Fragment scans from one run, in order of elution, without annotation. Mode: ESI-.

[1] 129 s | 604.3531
m/z: 192.0483,604.3499,180.0613,530.3330,119.9490,287.1383,385.2437,418.2878,520.1313,530.2974,539.2983,554.3105
norm. int.: 100,58,29,29,15,15,15,15,15,15,15,15

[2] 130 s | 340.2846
m/z: 74.0266,296.3013,61.9851,74.0181,148.0583,212.1006,296.2867
norm. int.: 100,100,33,33,33,33,33

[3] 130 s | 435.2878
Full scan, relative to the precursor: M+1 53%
m/z: 435.2835,409.2705,78.9626,110.9836,59.0114,110.9925,153.0007,403.2550,165.0550,196.0394,332.0621,375.0419,377.2383
norm. int.: 100,49,32,24,16,16,16,16,8,8,8,8,8

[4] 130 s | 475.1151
m/z: 287.1385,281.2498,282.2523,61.9895,121.0257,152.9973,169.0851,169.0942,174.0599,192.0465,311.0755,74.0036,114.0359,114.0449,157.0772,158.0278,174.0673,224.0326,268.0243,287.1195,355.0695,361.2388,365.1941,369.1143,375.0419,393.2390,395.1193,443.1993,460.2963
norm. int.: 100,75,75,50,50,50,50,50,50,50,50,25,25,25,25,25,25,25,25,25,25,25,25,25,25,25,25,25,25

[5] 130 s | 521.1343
m/z: 192.0485,61.9906,287.1481,328.2477,436.2690,74.0048,281.2404,289.0967,343.1037,436.2984,475.3521
norm. int.: 100,40,40,40,40,20,20,20,20,20,20

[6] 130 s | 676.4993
m/z: 227.2006,466.3211,61.9873,192.0465,241.2044,282.2475,387.0913,638.3643,659.4570
norm. int.: 100,100,33,33,33,33,33,33,33

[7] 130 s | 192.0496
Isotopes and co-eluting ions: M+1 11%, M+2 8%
m/z: 74.0060,71.9939,134.0251,91.0579,177.0255
norm. int.: 100,35,18,9,9

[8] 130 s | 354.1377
m/z: 192.0446,74.0072,92.9312,93.0315,165.0514,196.0513,292.2325
norm. int.: 100,75,25,25,25,25,25

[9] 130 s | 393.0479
m/z: 192.0504,59.0125,74.0121,194.0418,61.9862,74.0048
norm. int.: 100,67,67,67,33,33

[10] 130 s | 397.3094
m/z: 319.2749,61.9851,59.0168,121.0272,130.0917,143.1213,352.0470,353.3057,74.0205,77.0403,89.0180,115.0359,192.0465,226.2126,266.2009,312.2389,320.2775,370.0867
norm. int.: 100,75,50,50,50,50,50,50,25,25,25,25,25,25,25,25,25,25

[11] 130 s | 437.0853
m/z: 78.9589,174.0525,110.9836,140.0134,240.2430,405.2666,59.0147,61.9851,74.0254,113.0208,119.9414,129.0569,143.1247,192.0504,196.0296,255.1060,281.0566,283.2659,353.0258,375.0337
norm. int.: 100,100,67,67,67,67,33,33,33,33,33,33,33,33,33,33,33,33,33,33

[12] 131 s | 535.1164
m/z: 192.0446,146.9644,307.2657,171.0641,174.0617,201.0166,355.0827,437.2998,450.0947,61.9862,146.9729,152.9938,179.0354,199.0274,227.0375,250.0436,287.1290,289.0919,311.0904,535.1171
norm. int.: 100,75,75,50,50,50,50,50,50,25,25,25,25,25,25,25,25,25,25,25

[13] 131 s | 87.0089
m/z: 41.0039
norm. int.: 100

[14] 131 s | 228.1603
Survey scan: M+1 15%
m/z: 61.9873,148.0224,59.0158,69.0103,98.0093,167.1466,211.1317,41.9978,79.9584,96.9577,167.1321,184.0390
norm. int.: 100,100,67,67,67,67,67,33,33,33,33,33

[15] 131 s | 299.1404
m/z: 59.0158,121.0319,42.0033,62.9613
norm. int.: 100,100,33,33

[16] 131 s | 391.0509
m/z: 74.0060,192.0407,61.9884,71.9904,121.0272,141.0161,171.0550
norm. int.: 100,80,40,20,20,20,20

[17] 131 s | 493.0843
m/z: 192.0446,61.9917,246.9846,377.2848,74.0048,119.9461,146.9661,152.9921,171.0587,255.1105,258.9740,277.0289,328.9839,374.2939,419.3235,435.2601,449.1026
norm. int.: 100,60,60,40,20,20,20,20,20,20,20,20,20,20,20,20,20

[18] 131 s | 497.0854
m/z: 192.0465,289.1015,61.9840,154.0000,171.9751,255.1150,281.0520,286.9124,287.1362,311.0730,387.2600,415.0844
norm. int.: 100,50,25,25,25,25,25,25,25,25,25,25

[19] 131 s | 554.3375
m/z: 255.2317,329.2439,480.2910,497.1829,59.0136,165.0514,174.0581,224.0600,256.2407,284.2292,287.1410,288.1371,311.0854,327.2251,357.2599,480.3311,481.2986,497.3239
norm. int.: 100,60,60,40,20,20,20,20,20,20,20,20,20,20,20,20,20,20

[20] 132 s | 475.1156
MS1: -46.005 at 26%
m/z: 119.9476,287.1362,61.9906,87.0064,142.9802,149.0602,169.0979,255.1150,282.2452,114.0404,142.9667,169.0833,171.9843,174.0525,191.9998,192.0388,228.9386,250.0480,255.0993,268.0105,270.7965,277.0172,281.2357,283.2730,289.0967,311.0780,319.2725,353.1235,353.3110,397.2225,397.2897,397.3233
norm. int.: 100,100,67,67,67,67,67,67,67,33,33,33,33,33,33,33,33,33,33,33,33,33,33,33,33,33,33,33,33,33,33,33

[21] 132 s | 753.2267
m/z: 506.3136,281.2499,753.2255,387.0941,671.4585,703.5204,703.5577,287.1410,304.2437,355.0695,546.1371,61.9873,169.0924,171.1028,269.2426,282.2452,303.2200,365.1055,449.1770,507.3101,546.1174,671.4221
norm. int.: 100,85,37,20,20,20,20,14,14,14,14,7,7,7,7,7,7,7,7,7,7,7

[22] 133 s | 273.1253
m/z: 108.9927,121.0288,129.0584
norm. int.: 100,100,100

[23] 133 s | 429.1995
m/z: 61.9895,192.0484,59.0125,74.0266,150.0672,294.0898,349.3287
norm. int.: 100,67,33,33,33,33,33

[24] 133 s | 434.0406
m/z: 192.0446,74.0024,59.0125,61.9851,61.9928,192.0582,375.0337
norm. int.: 100,67,33,33,33,33,33

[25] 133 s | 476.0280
m/z: 283.2588,61.9884,119.9491,192.0212,192.0465,74.0048,119.9399,168.0616,171.9861,255.1015,277.0265,279.2339,282.2498,287.1361,288.1394,375.0201,391.0352
norm. int.: 100,43,29,29,29,14,14,14,14,14,14,14,14,14,14,14,14

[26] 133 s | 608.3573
m/z: 61.9906,87.0090,283.2635,534.3438,534.3632,146.9643,171.0990,281.2522,309.2665,476.2746,506.3135,556.3275
norm. int.: 100,100,100,100,100,50,50,50,50,50,50,50

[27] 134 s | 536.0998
m/z: 192.0543,281.2404,174.0525,420.0430,311.0903,311.2936,116.9305,119.9476,152.9938,201.0166,277.0312,278.9969,289.1015,333.0845,478.2852,506.3293,61.9895,74.0036,99.0092,121.9441,132.0462,146.9609,171.0531,179.0316,180.0087,180.0351,193.0428,225.0812,255.1127,281.0496,282.2380,287.1290,435.2336,454.0891,462.2972
norm. int.: 100,72,37,29,22,22,15,15,15,15,15,15,15,15,15,15,8,8,8,8,8,8,8,8,8,8,8,8,8,8,8,8,8,8,8

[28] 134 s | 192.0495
m/z: 74.0108,71.9939,134.0300,65.9996,91.0579,102.0367,117.0293,121.0257,177.0367
norm. int.: 100,45,15,5,5,5,5,5,5

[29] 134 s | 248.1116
m/z: 183.9990,79.9584,61.9873,61.9906,74.0024,108.0456,112.0415,121.0319
norm. int.: 100,35,23,12,12,12,12,12

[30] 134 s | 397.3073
m/z: 130.0837,143.1146,59.0093,61.9906,353.3215,80.9629,92.9326,111.0546,187.0420,237.1992,266.2192,312.2612,319.2674,351.2591,370.0867
norm. int.: 100,100,67,67,67,33,33,33,33,33,33,33,33,33,33

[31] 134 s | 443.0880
m/z: 192.0523,74.0060,351.2643,397.0180,59.0147,61.9884,171.0623,253.1304,307.2706,365.3176,397.0376,114.0299,119.9460,121.9487,148.9710,165.0550,165.0676,279.0086,286.0110,307.2805,339.2598,351.2459,374.1063,398.0181,399.2694,407.2178,413.2942
norm. int.: 100,24,24,18,12,12,12,12,12,12,12,6,6,6,6,6,6,6,6,6,6,6,6,6,6,6,6

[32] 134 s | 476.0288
m/z: 283.2564,119.9460,61.9917,192.0465,288.1394,61.9840,146.9660,255.2182,256.1124,279.2198,279.2410,283.2398,288.1490,289.1015,307.2632,351.2696,391.2214,397.0348
norm. int.: 100,60,40,40,40,20,20,20,20,20,20,20,20,20,20,20,20,20

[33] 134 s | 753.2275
m/z: 753.2177,283.2635,387.0968,546.1304,671.4474,703.5203,61.9928,146.9677,303.2249,333.0845,388.1065,475.1713,476.2684,703.5464,703.5762
norm. int.: 100,37,18,18,18,18,9,9,9,9,9,9,9,9,9

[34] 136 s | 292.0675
m/z: 124.0511,41.9997,61.9951,207.0156,61.9829,75.9993,87.0065,89.0287,92.9259,135.0275,143.0693,148.0481,150.0501,160.0605,236.0624,292.0718
norm. int.: 100,22,22,22,11,11,11,11,11,11,11,11,11,11,11,11

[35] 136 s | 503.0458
m/z: 61.9862,92.9340,115.0360,192.0428,267.1694,287.1364,305.2446,74.0049,87.0078,114.0345,143.9885,146.9577,146.9713,156.0260,196.0396,224.0727,237.0349,281.0545,287.1507,296.0475,301.1635,306.2397,323.1382,402.8886,418.0644,418.2885,421.2451,441.1225,467.1532
norm. int.: 100,100,100,100,100,100,100,52,52,52,52,52,52,52,52,52,52,52,52,52,52,52,52,52,52,52,52,52,52

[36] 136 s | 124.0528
m/z: 61.9873,79.9584,41.9997
norm. int.: 100,67,33

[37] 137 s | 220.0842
m/z: 61.9884,63.9597,148.0531,149.0584,205.1274,80.9667,91.0257,149.0258,150.0654,151.0084
norm. int.: 100,67,67,67,67,33,33,33,33,33

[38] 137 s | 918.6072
m/z: 816.5442,844.5698,890.5764,129.0568,845.5911,858.6015,890.5093,121.9456,159.0965,327.2173,687.5412,689.1633,768.4687,774.5103,774.5533,816.4760,817.5282,817.5604,821.4581,890.6226,891.5621,891.5957
norm. int.: 100,62,34,17,17,17,17,9,9,9,9,9,9,9,9,9,9,9,9,9,9,9

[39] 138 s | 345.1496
m/z: 74.0229,235.1455,125.0781,141.0194,166.1199,178.1302,267.1714,111.0620,151.1120,178.1152,197.0657,223.1459,299.1573,41.9996,59.0082,61.9839,87.0051,100.0086,107.0474,110.0500,148.1095,160.1119,165.0549,176.1087,210.1466,217.0423,238.0916,265.1678,311.1423,311.1646
norm. int.: 100,86,52,52,52,52,52,34,34,34,34,34,34,17,17,17,17,17,17,17,17,17,17,17,17,17,17,17,17,17

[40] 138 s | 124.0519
m/z: 61.9862,61.9939
norm. int.: 100,100

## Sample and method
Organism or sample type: Homo sapiens
Mass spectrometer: ABI Sciex 6600 TripleTOF
Study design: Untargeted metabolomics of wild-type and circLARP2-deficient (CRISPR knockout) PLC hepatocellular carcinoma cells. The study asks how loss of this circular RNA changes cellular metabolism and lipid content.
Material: Cultured cells
Genotype: wild type
Strain: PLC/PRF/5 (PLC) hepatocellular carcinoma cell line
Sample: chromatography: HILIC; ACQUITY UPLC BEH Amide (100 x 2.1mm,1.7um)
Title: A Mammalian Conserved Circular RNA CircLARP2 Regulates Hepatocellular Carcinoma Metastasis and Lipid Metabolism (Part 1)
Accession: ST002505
